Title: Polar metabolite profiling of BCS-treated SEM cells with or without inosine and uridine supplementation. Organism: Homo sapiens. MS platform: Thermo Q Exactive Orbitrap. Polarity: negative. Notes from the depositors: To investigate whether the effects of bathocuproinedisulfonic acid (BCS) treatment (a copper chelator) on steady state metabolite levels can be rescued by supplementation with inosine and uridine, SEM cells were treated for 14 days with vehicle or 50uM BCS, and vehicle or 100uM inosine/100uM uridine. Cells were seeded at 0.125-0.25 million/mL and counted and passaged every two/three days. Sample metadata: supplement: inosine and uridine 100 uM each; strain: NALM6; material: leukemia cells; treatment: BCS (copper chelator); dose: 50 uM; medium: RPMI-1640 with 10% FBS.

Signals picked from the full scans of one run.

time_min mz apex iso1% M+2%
11.42 269.950 7.4e4 - -
11.42 368.966 7.1e4 - -
11.42 184.980 6.4e4 - -
11.42 187.098 4.1e4 - -
11.44 392.903 2.9e5 - -
11.44 111.021 2.5e5 - -
11.44 158.926 1.5e5 - -
11.44 449.074 1.2e5 - -
11.44 564.953 9.6e4 - -
11.44 90.971 8.6e4 - -
11.44 461.074 8.4e4 - -
11.44 323.029 7.8e4 - -
11.44 405.068 7.7e4 - -
11.44 416.028 7.3e4 - -
11.44 161.037 6.7e4 - -
11.44 323.062 6.1e4 - -
11.44 494.083 5.1e4 - -
11.46 216.015 1.8e6 - -
11.46 492.932 1.7e6 - -
11.46 422.026 1.1e6 - -
11.46 87.009 8.5e5 - -
11.46 124.000 7.5e5 - -
11.46 290.968 6.2e5 - -
11.46 351.038 4.8e5 - -
11.46 78.959 4.5e5 - -
11.46 375.038 4.4e5 - -
11.46 112.989 4.0e5 - -
11.46 259.984 3.8e5 - -
11.46 397.964 3.3e5 - -
11.46 272.992 3.1e5 - -
11.46 258.985 2.2e5 - -
11.46 259.977 2.1e5 - -
11.46 199.009 2.1e5 - -
11.46 175.018 2.0e5 - -
11.46 276.987 1.9e5 - -
11.46 98.967 1.8e5 - -
11.46 394.992 1.8e5 - -
11.46 350.975 1.7e5 - -
11.46 374.041 1.5e5 - -
11.46 278.999 1.5e5 - -
11.46 191.012 1.4e5 - -
11.46 433.062 1.2e5 - -
11.46 216.982 1.2e5 - -
11.46 211.002 1.0e5 - -
11.46 432.023 9.4e4 - -
11.46 191.028 9.0e4 - -
11.46 175.087 8.9e4 - -
11.46 533.059 7.5e4 - -
11.46 437.924 6.9e4 - -
11.46 461.093 5.4e4 - -
11.46 441.070 4.8e4 - -
11.48 124.018 1.3e6 7 -
11.48 125.026 5.9e5 - -
11.48 252.960 3.0e5 - -
11.48 305.063 1.5e5 - -
11.48 364.029 1.4e5 - -
11.48 351.057 1.2e5 - -
11.48 585.076 1.1e5 - -
11.48 99.020 6.9e4 - -
11.48 171.031 6.8e4 - -
11.48 119.036 6.5e4 - -
11.48 504.067 6.2e4 - -
11.50 333.047 9.9e5 - -
11.50 123.010 5.0e5 - -
11.50 244.046 2.7e5 - -
11.50 415.956 2.1e5 - -
11.50 495.079 2.0e5 - -
11.50 844.935 1.7e5 - -
11.50 233.031 1.5e5 - -
11.50 431.014 1.2e5 - -
11.50 191.014 1.0e5 - -
11.50 443.020 9.1e4 - -
11.50 241.012 7.4e4 - -
11.50 151.982 6.9e4 - -
11.50 367.069 5.9e4 - -
11.50 551.069 5.9e4 - -
11.50 157.088 5.0e4 - -
11.52 217.017 2.3e5 22 -
11.52 505.064 1.9e5 - -
11.52 421.960 1.2e5 - -
11.52 185.113 8.9e4 - -
11.52 219.176 8.5e4 - -
11.52 549.054 7.2e4 - -
11.52 216.020 7.1e4 - -
11.52 215.020 4.9e4 - -
11.54 99.009 7.3e5 - -
11.54 259.022 3.2e5 - -
11.54 678.988 2.1e5 - -
11.54 537.054 1.8e5 - -
11.54 398.956 1.0e5 - -
11.54 164.029 9.1e4 - -
11.54 566.081 8.9e4 - -
11.54 362.052 8.4e4 - -
11.54 416.998 7.9e4 - -
11.54 586.992 5.7e4 - -
11.54 582.980 4.8e4 - -
11.56 168.992 7.1e5 - -
11.56 112.989 4.0e5 - -
11.56 436.956 3.1e5 - -
11.56 262.057 1.1e5 - -
